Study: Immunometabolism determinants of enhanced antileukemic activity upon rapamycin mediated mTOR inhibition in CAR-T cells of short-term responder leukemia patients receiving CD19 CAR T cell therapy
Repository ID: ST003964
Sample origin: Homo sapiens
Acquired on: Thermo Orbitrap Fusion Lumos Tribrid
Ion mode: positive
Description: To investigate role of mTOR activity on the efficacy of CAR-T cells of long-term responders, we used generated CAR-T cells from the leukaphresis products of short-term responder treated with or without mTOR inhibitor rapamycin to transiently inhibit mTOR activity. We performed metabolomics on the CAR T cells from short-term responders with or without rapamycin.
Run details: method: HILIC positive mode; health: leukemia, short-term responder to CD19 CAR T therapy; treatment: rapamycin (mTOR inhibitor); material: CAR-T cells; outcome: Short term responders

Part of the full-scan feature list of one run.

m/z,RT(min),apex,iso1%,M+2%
158.972,14.71,1.2e5,-,-
118.123,14.72,4.5e5,-,-
124.087,14.73,2.6e5,-,-
195.123,14.74,1.1e6,-,-
97.991,14.75,4.1e5,-,-
168.123,14.75,2.2e5,-,-
106.086,14.76,4.5e5,-,-
181.033,14.76,4.1e5,-,-
130.159,14.76,3.6e5,-,-
223.118,14.77,1.6e5,-,-
98.975,14.78,3.4e5,-,-
124.087,14.78,2.6e5,-,-
228.196,14.80,2.3e5,-,-
166.107,14.80,1.1e5,-,-
259.961,14.82,1.2e5,-,-
106.086,14.83,4.6e5,-,-
74.096,14.85,1.0e6,-,-
98.975,14.85,3.5e5,-,-
171.149,14.85,2.9e5,-,-
97.991,14.86,4.5e5,-,-
217.105,14.86,4.4e5,11,-
173.079,14.86,3.1e5,-,-
124.087,14.87,2.8e5,-,-
130.159,14.88,3.9e5,-,-
311.186,14.88,1.4e5,-,-
139.018,14.90,2.6e5,-,-
125.107,14.91,7.0e5,-,-
106.086,14.91,5.0e5,-,-
247.008,14.91,1.2e5,-,-
288.254,14.92,3.0e5,-,-
178.123,14.92,2.0e5,-,-
162.009,14.92,1.5e5,-,-
123.080,14.93,2.0e5,-,-
222.006,14.93,1.8e5,-,-
338.342,14.93,1.4e5,28,-
187.225,14.94,2.6e5,-,-
74.096,14.96,1.0e6,-,-
179.035,14.96,9.3e5,-,-
102.128,14.96,4.8e5,-,-
106.086,14.97,4.8e5,-,-
142.948,14.97,3.5e5,-,-
240.144,14.97,1.7e5,-,-
113.071,15.01,2.5e5,-,-
75.055,15.01,2.0e5,-,-
115.086,15.01,1.6e5,-,-
111.079,15.01,1.7e5,-,-
99.068,15.02,4.1e5,-,-
97.076,15.02,4.0e5,-,-
127.086,15.02,3.3e5,-,-
101.107,15.02,2.5e5,-,-
87.055,15.02,2.2e5,-,-
128.118,15.03,1.1e6,-,-
103.087,15.03,9.2e5,-,-
113.107,15.03,4.2e5,-,-
96.056,15.03,1.8e5,-,-
123.055,15.03,1.8e5,-,-
196.119,15.04,4.0e5,-,-
114.103,15.04,3.9e5,-,-
86.060,15.04,3.8e5,-,-
100.039,15.04,3.2e5,-,-
81.045,15.05,1.3e6,-,-
197.103,15.05,1.1e6,10,-
119.081,15.05,6.1e5,-,-
74.060,15.05,5.2e5,-,-
101.107,15.05,3.9e5,-,-
89.071,15.05,3.7e5,-,-
80.131,15.05,3.0e5,-,-
104.071,15.05,2.9e5,-,-
84.044,15.05,1.9e5,-,-
121.064,15.05,1.9e5,-,-
125.082,15.05,1.3e5,-,-
102.055,15.06,5.9e5,-,-
130.097,15.06,5.1e5,-,-
114.066,15.06,3.4e5,-,-
97.063,15.06,2.3e5,-,-
96.068,15.06,1.9e5,-,-
113.071,15.07,5.5e5,-,-
87.055,15.07,3.3e5,-,-
72.081,15.08,9.5e5,-,-
130.134,15.08,7.4e5,-,-
117.066,15.08,4.0e5,-,-
239.114,15.08,3.8e5,11,-
147.113,15.08,1.3e5,-,-
97.076,15.09,8.4e5,-,-
129.102,15.09,8.2e5,-,-
119.081,15.09,7.7e5,-,-
99.079,15.09,7.0e5,-,-
110.071,15.09,4.0e5,-,-
104.071,15.09,3.4e5,-,-
153.077,15.09,2.8e5,-,-
70.065,15.09,2.6e5,-,-
86.084,15.09,1.3e5,-,-
114.103,15.10,6.4e5,-,-
74.060,15.10,5.1e5,-,-
130.134,15.11,9.2e5,-,-
86.060,15.11,4.8e5,-,-
109.076,15.12,5.0e5,-,-
80.131,15.12,4.4e5,-,-
75.055,15.13,3.7e5,-,-
202.109,15.13,3.2e5,-,-
111.055,15.13,1.5e5,-,-
179.093,15.14,1.2e6,12,-
130.097,15.14,1.1e6,-,-
102.055,15.14,9.2e5,-,-
89.071,15.14,7.3e5,-,-
115.087,15.14,5.8e5,-,-
104.071,15.14,3.9e5,-,-
114.066,15.14,3.8e5,-,-
112.050,15.14,3.5e5,-,-
111.067,15.14,2.9e5,-,-
80.049,15.14,2.1e5,-,-
105.102,15.14,1.5e5,-,-
88.076,15.15,1.4e6,-,-
125.084,15.15,1.2e6,-,-
97.076,15.15,1.1e6,-,-
99.079,15.16,8.9e5,-,-
72.068,15.16,8.9e5,5,-
130.134,15.16,8.8e5,-,-
139.074,15.16,5.9e5,-,-
101.107,15.16,5.3e5,-,-
124.091,15.18,8.2e5,-,-
119.082,15.19,9.2e5,-,-
129.102,15.19,8.0e5,-,-
127.086,15.19,7.5e5,-,-
86.060,15.19,6.6e5,-,-
74.060,15.19,6.3e5,-,-
117.102,15.19,4.9e5,-,-
88.095,15.19,4.0e5,-,-
131.118,15.19,3.3e5,-,-
87.055,15.20,6.0e5,-,-
84.056,15.20,3.9e5,-,-
137.095,15.20,1.9e5,-,-
114.103,15.21,1.3e6,-,-
356.070,15.21,2.0e5,-,-
176.118,15.21,1.5e5,-,-
130.097,15.22,1.2e6,-,-
72.081,15.22,1.2e6,-,-
99.092,15.22,8.9e5,-,-
89.071,15.22,8.3e5,-,-
74.060,15.22,7.4e5,-,-
109.076,15.22,7.0e5,-,-
128.082,15.22,6.0e5,-,-
138.103,15.22,4.6e5,-,-
84.081,15.22,4.1e5,-,-
98.975,15.22,4.1e5,-,-
150.103,15.22,3.7e5,-,-
76.039,15.22,2.9e5,-,-
81.045,15.23,1.3e6,-,-
82.053,15.23,3.1e5,-,-
114.073,15.23,2.9e5,-,-
116.071,15.23,1.4e5,-,-
107.060,15.23,1.2e5,-,-
125.084,15.23,8.8e5,9,-
124.092,15.23,7.6e5,16,10
372.102,15.23,6.0e5,-,-
124.094,15.23,2.7e5,-,-
106.078,15.23,2.4e5,-,-
111.055,15.23,1.9e5,-,-
355.070,15.25,6.1e5,-,-
112.051,15.25,3.6e5,-,-
137.132,15.25,1.4e5,-,-
91.054,15.27,2.8e5,-,-
99.080,15.27,2.4e5,-,-
373.098,15.28,3.8e5,22,-
101.096,15.28,1.7e5,-,-
124.098,15.28,1.5e5,-,-
357.067,15.28,1.2e5,-,-
122.071,15.30,1.1e6,9,-
70.065,15.30,6.5e5,-,-
144.077,15.30,5.6e5,-,-
168.150,15.30,2.2e5,-,-
123.055,15.30,1.6e5,-,-
199.119,15.30,1.5e5,-,-
172.144,15.30,1.4e5,-,-
143.107,15.30,1.4e5,-,-
169.097,15.30,1.4e5,-,-
71.060,15.30,1.3e5,-,-
135.076,15.30,1.3e5,-,-
132.077,15.30,1.2e5,-,-
203.033,15.30,1.2e5,-,-
89.071,15.31,1.3e6,-,-
142.098,15.31,1.3e6,6,-
138.103,15.31,1.3e6,9,-
128.082,15.31,1.3e6,5,-
101.107,15.31,1.2e6,-,-
165.113,15.31,1.2e6,10,-
115.087,15.31,1.2e6,-,-
74.060,15.31,1.2e6,-,-
167.129,15.31,1.1e6,10,-
127.087,15.31,1.1e6,8,11
140.118,15.31,1.0e6,7,-
169.145,15.31,9.6e5,12,-
145.097,15.31,9.5e5,-,-
152.118,15.31,9.4e5,6,30
86.060,15.31,9.0e5,-,-
136.087,15.31,8.7e5,10,-
163.098,15.31,8.6e5,-,-
144.113,15.31,8.1e5,-,-
150.103,15.31,7.9e5,6,30
125.084,15.31,7.8e5,-,-
